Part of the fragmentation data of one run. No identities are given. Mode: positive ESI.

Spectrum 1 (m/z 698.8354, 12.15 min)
158.963:116 222.806:81 226.950:999 236.895:70 265.963:84 289.092:72 290.969:74 294.932:111 311.293:211 311.925:81 352.895:83 362.922:427 363.932:93 363.967:84 402.401:70 420.875:79 425.154:69 427.080:81 430.913:825 432.277:77 489.058:91 498.899:141 507.239:72 529.398:72 566.886:584 567.897:113 629.470:248 630.474:172 631.493:120 682.448:69 695.384:76 696.301:86 696.662:111 697.243:76

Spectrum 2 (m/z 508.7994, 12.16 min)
66.990:145 111.077:164 199.117:161 226.252:158 226.949:348 235.052:164 242.284:239 256.261:999 256.297:151 257.261:245 282.308:300 283.318:161 284.289:528 296.948:164 304.884:145 307.149:148 326.341:232 340.693:187 353.354:180 362.824:158 362.926:145 371.163:245 379.692:164 382.364:158 404.426:145 413.156:158 438.041:168 441.141:193 443.987:161 445.309:151 474.765:151 487.421:168 489.444:161 506.329:145 506.527:197 507.149:245

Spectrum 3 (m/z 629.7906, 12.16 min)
122.091:296 133.088:245 158.958:224 160.971:276 175.111:239 184.887:338 185.136:260 226.949:999 229.958:229 256.250:260 259.102:187 292.957:218 303.218:541 319.227:271 321.328:218 329.309:255 346.261:234 347.243:265 354.897:312 362.924:838 373.167:260 430.909:578 430.949:218 449.189:229 496.929:208 498.894:208 510.554:224 513.224:218 531.529:427 537.572:203 566.873:198 598.410:271 608.744:218 627.490:957 627.661:224 628.115:296

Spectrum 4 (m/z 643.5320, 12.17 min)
106.070:57 139.087:64 206.112:57 226.949:73 228.978:60 362.919:76 362.960:57 393.403:70 404.074:55 430.908:83 432.185:55 433.236:67 447.207:74 460.222:101 461.231:353 462.233:65 519.377:56 525.131:85 527.116:92 533.262:83 533.278:82 547.268:57 555.316:56 561.291:53 562.289:245 563.291:152 564.294:57 599.501:62 606.890:58 614.218:79 615.204:77 640.432:148 640.945:161 641.207:999 641.444:85 641.594:62

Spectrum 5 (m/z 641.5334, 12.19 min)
149.065:222 226.947:236 238.958:245 247.124:227 252.872:200 283.263:445 294.940:218 343.148:195 352.178:218 355.179:236 430.888:191 432.926:204 445.214:218 446.209:195 459.220:218 461.231:550 466.547:195 512.121:254 514.167:232 516.136:204 525.118:372 529.134:200 561.166:259 561.270:222 562.290:795 566.893:222 595.402:195 613.173:232 613.210:318 615.182:418 616.206:413 616.611:213 638.533:368 638.693:227 639.412:999 639.623:236

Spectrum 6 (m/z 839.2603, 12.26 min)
141.043:50 153.061:47 158.963:138 211.158:54 226.949:999 227.954:71 235.123:46 294.936:113 317.337:53 340.189:48 362.927:281 363.937:51 371.162:49 416.847:48 428.942:51 430.836:53 430.909:350 436.105:46 440.070:64 498.898:139 503.249:64 516.460:47 521.309:46 532.141:48 562.357:49 566.261:93 566.889:400 583.261:50 617.340:62 634.882:147 635.888:62 702.866:297 770.852:103 771.851:56 836.698:49 837.571:76

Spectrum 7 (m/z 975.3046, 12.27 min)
158.963:127 226.950:999 227.951:72 242.927:64 243.011:75 265.958:69 280.227:70 294.941:147 337.149:86 362.925:625 378.919:78 401.059:64 422.881:72 430.906:247 430.981:64 431.898:69 437.177:74 467.555:74 498.903:74 537.253:67 540.884:88 566.899:108 568.889:69 573.976:64 622.785:75 634.323:72 634.876:146 701.423:88 702.866:114 703.891:147 704.615:78 770.855:182 772.872:67 838.843:272 906.839:88 973.080:66

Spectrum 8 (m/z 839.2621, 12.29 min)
125.131:68 136.115:63 141.046:83 158.962:202 208.149:92 226.950:999 226.990:92 227.954:117 235.144:72 291.238:68 294.939:107 295.943:66 301.206:60 320.064:69 324.053:65 329.249:65 362.931:83 409.136:75 430.912:363 431.911:109 469.915:63 496.568:66 498.898:109 498.966:68 502.309:82 503.240:101 566.889:517 569.299:65 632.885:76 634.874:232 702.864:370 702.936:73 702.982:68 704.870:78 770.848:127 837.612:95

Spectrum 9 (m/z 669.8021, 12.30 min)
123.109:92 132.064:84 140.078:92 158.962:332 159.963:84 226.909:100 226.950:999 228.952:79 265.970:90 277.900:92 281.240:84 296.295:84 306.917:127 312.045:86 340.357:105 353.016:86 362.923:481 362.966:82 363.933:84 369.309:102 382.895:86 390.832:88 430.917:334 497.389:115 498.900:92 521.577:88 534.042:119 538.766:88 566.872:88 600.537:92 606.344:86 632.329:92 634.897:148 666.980:86 667.405:96 667.540:90

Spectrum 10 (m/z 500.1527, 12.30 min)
55.927:47 90.979:39 119.999:47 146.099:46 158.963:269 184.891:66 219.121:56 226.951:999 227.955:75 228.955:59 258.287:52 294.946:73 295.939:44 295.967:44 316.277:37 362.926:175 363.921:29 363.952:51 364.931:41 388.859:63 399.235:50 430.911:105 459.369:41 496.567:83 496.831:43 497.242:61 497.314:41 497.573:221 498.388:50 498.419:41 498.516:43 498.588:36

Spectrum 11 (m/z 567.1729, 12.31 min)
90.973:57 129.984:50 130.130:39 158.963:404 159.965:36 199.244:40 226.949:774 227.952:118 228.954:43 254.279:38 265.963:37 281.289:47 282.308:39 292.953:42 294.936:314 299.312:47 310.310:51 326.089:39 360.951:43 362.924:999 363.933:55 364.932:56 391.731:45 430.911:597 431.916:93 465.529:41 498.900:68 507.551:39 518.557:41 532.354:38 564.158:36 564.306:45 564.471:51 564.588:79 565.577:57 565.614:110

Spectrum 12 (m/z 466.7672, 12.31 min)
124.968:327 158.967:361 214.247:344 226.946:999 226.980:319 242.282:344 261.105:336 265.961:663 321.025:411 330.994:336 380.429:336 402.058:386 402.169:353 409.295:302 463.286:302 463.333:386 464.294:344 464.518:647 465.266:327

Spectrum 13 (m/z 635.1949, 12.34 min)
90.975:159 116.145:53 152.158:62 158.961:332 226.949:999 227.016:53 239.924:59 265.968:63 294.930:91 334.169:50 361.392:50 362.922:828 363.923:172 374.880:55 385.053:53 430.911:515 430.994:67 431.908:78 432.913:74 459.989:57 464.503:49 468.409:60 480.130:59 482.534:110 491.378:56 498.901:123 526.735:50 561.278:50 566.885:66 572.481:50 574.483:53 599.403:56 631.430:57 632.499:86 633.422:120 633.493:59

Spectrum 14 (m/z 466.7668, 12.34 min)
129.033:504 226.945:999 228.951:371 241.059:361 242.279:419 265.958:552 270.312:380 287.156:419 295.127:361 315.957:361 330.115:380 377.195:352 381.155:371 385.174:428 414.909:361 429.352:342 430.895:371 463.268:380 464.312:723 464.506:666 465.243:438

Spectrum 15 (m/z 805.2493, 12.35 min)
121.911:133 146.113:150 158.959:86 195.142:88 226.949:999 227.955:99 294.942:141 301.146:86 301.170:96 336.917:86 362.927:159 374.244:111 390.193:105 396.871:94 430.915:315 434.509:96 498.894:178 559.921:86 566.892:435 567.901:148 572.910:90 618.449:88 636.923:90 651.482:88 666.823:88 666.895:96 692.839:101 752.330:88 761.307:96 801.741:176 802.457:144 802.672:109 802.791:101 803.590:101 803.631:90 803.722:99

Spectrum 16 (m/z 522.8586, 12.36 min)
135.001:258 158.965:657 184.885:293 226.956:335 236.231:356 242.253:370 242.935:321 254.279:265 268.290:314 270.313:999 271.311:936 283.328:356 317.955:258 330.838:272 362.930:280 388.838:335 398.331:272 411.863:300 438.470:342 453.149:286 456.318:265 461.006:342 463.954:265 475.372:272 479.524:252 480.509:300 489.316:468 490.307:307 494.291:349 506.543:258 519.326:349 520.341:272 520.578:831

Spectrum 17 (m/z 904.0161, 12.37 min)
63.909:69 158.960:105 226.950:999 227.951:133 243.941:61 292.969:63 294.939:105 362.919:189 363.919:59 430.911:256 469.292:71 477.247:84 487.206:65 498.901:83 531.237:92 541.376:63 563.259:79 566.889:129 587.214:80 591.254:75 592.264:75 594.274:61 606.272:61 619.279:71 620.295:60 623.294:112 634.868:156 702.857:117 703.844:67 770.850:205 838.824:80 883.521:168 884.530:76 885.555:89 901.540:229 902.144:75

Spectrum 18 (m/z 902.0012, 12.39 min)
156.990:84 158.960:125 168.988:87 213.191:72 226.950:999 253.227:74 287.200:80 295.949:77 362.922:266 427.862:74 430.911:148 490.862:74 493.119:75 494.556:100 498.912:105 508.247:80 534.340:77 553.238:84 566.881:126 581.265:72 587.269:82 591.267:115 613.039:71 619.295:92 627.284:71 634.877:226 643.585:79 702.869:125 770.844:162 823.512:80 838.831:72 851.506:105 853.526:74 883.544:84 897.895:75 898.259:71

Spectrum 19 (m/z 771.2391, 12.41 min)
157.003:59 158.964:262 190.910:69 210.060:57 222.089:57 226.950:854 227.954:153 236.908:61 245.128:62 264.137:56 270.313:60 287.110:56 294.937:146 313.982:55 362.925:467 363.934:65 369.925:55 381.270:64 430.912:999 430.968:60 431.916:84 498.903:970 499.416:55 499.902:150 500.900:56 523.474:60 565.706:56 566.888:589 568.889:97 590.288:76 634.874:173 635.864:75 702.867:168 704.899:85 767.572:59 768.407:81

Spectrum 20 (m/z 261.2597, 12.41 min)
173.118:999 178.984:686 180.982:901 188.983:686 196.839:784 203.102:941 239.026:764 258.281:862 259.110:862

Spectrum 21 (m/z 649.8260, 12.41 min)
146.114:259 158.961:254 207.100:276 223.137:276 226.950:585 235.125:469 236.140:282 243.943:287 245.150:254 256.956:243 263.119:248 277.134:315 287.144:248 291.207:293 334.251:265 336.217:254 337.233:265 362.929:243 363.190:265 366.408:304 378.903:331 407.278:392 410.264:243 430.909:436 436.492:265 447.907:464 453.384:243 493.553:254 515.767:282 515.880:320 519.368:999 520.373:409 579.849:287 589.409:243 604.352:282 647.438:795

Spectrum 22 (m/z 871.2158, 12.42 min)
129.983:90 158.963:234 172.054:87 175.947:111 204.031:92 226.950:999 226.984:101 296.032:101 304.889:98 310.876:103 362.927:291 371.097:94 393.263:107 430.915:297 469.911:131 498.900:184 519.239:92 520.355:92 522.610:92 523.501:94 548.499:90 566.885:164 567.881:98 571.804:111 591.246:92 592.273:96 593.274:216 594.278:94 626.833:107 700.526:87 807.555:101 836.886:87 853.546:105 867.560:127 868.559:138 869.714:87

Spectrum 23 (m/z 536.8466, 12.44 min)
135.010:342 149.048:396 158.979:513 165.945:342 173.076:405 177.001:459 177.041:396 192.023:468 228.961:378 230.938:342 244.129:441 254.280:360 265.959:504 267.804:504 270.320:486 284.301:711 285.293:684 294.934:333 298.908:396 300.062:486 318.792:531 362.920:540 420.671:369 430.911:369 446.106:999 447.119:423 448.146:486 453.780:783 471.796:459 494.516:648 519.148:369 533.836:441 534.305:360 534.346:378 535.023:342 535.329:612

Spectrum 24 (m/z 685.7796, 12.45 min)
430.913:700 683.434:999

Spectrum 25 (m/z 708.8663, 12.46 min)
109.107:92 158.965:239 226.950:189 251.042:80 267.970:80 275.115:102 304.907:85 329.225:83 362.929:120 383.141:109 404.916:78 430.914:121 439.199:138 440.025:85 440.203:147 440.877:103 448.922:94 449.314:83 457.291:83 495.266:999 496.266:359 497.044:78 542.464:76 547.187:92 551.334:582 552.335:268 607.387:92 608.403:85 637.309:83 663.457:798 663.938:83 664.459:499 665.459:94 666.463:82 668.293:87 687.450:78

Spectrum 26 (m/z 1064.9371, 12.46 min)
158.959:279 216.922:78 220.066:78 222.060:79 225.043:86 226.949:452 228.953:111 252.076:85 294.935:92 362.917:71 379.908:76 399.218:76 400.155:86 406.140:101 420.896:72 430.910:97 442.077:74 444.104:685 445.110:168 446.100:999 447.100:258 448.096:473 449.100:198 450.085:230 524.837:76 582.662:76 589.291:88 590.274:136 694.847:102 703.855:74 711.811:71 837.383:90 971.598:74 1003.871:85 1062.968:72 1063.195:81

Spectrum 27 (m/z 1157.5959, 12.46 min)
158.960:35 221.198:43 226.952:206 228.956:41 256.953:36 294.941:67 295.218:36 318.217:60 354.911:37 362.924:127 363.942:36 430.917:48 446.842:42 465.205:45 473.811:36 490.192:35 494.324:40 494.402:45 494.492:44 494.566:999 495.565:566 496.568:85 497.601:54 566.894:49 567.896:38 600.890:41 644.785:52 694.841:40 704.869:36 771.111:45 806.104:39 832.467:42 854.856:49 945.307:60 1075.964:59 1103.167:36

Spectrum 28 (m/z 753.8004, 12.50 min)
94.066:42 146.116:51 158.959:39 226.951:76 242.923:43 301.102:41 352.900:38 419.743:42 430.918:37 444.102:39 447.930:36 448.106:37 478.837:35 518.087:35 533.053:35 553.589:44 619.527:57 624.407:34 685.433:999 685.768:52 686.438:378 686.638:39 687.440:103 688.939:34 702.849:42 709.135:34 709.369:64 710.251:34 710.384:60 710.635:37 711.371:149 712.389:78 713.375:35 750.434:51 750.533:40 751.504:69

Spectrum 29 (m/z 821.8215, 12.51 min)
157.092:132 157.162:83 158.090:88 158.964:198 160.076:105 161.103:259 162.108:97 162.130:103 164.140:147 209.069:90 226.950:386 305.176:88 311.121:110 338.981:92 349.089:86 357.151:114 412.151:97 457.268:108 463.300:94 471.118:86 493.300:114 516.430:94 532.373:88 566.879:83 683.857:83 683.987:83 685.435:999 686.432:531 687.441:272 726.474:90 733.147:86 752.518:88 753.473:83 755.457:105 757.033:92 818.679:112

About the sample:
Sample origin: Cyanobacteria
Acquired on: maXis
Preparation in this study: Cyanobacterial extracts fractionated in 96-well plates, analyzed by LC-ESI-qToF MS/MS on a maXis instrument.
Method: LC-ESI-qToF MS/MS, maXis
Project: Cyanobacteria
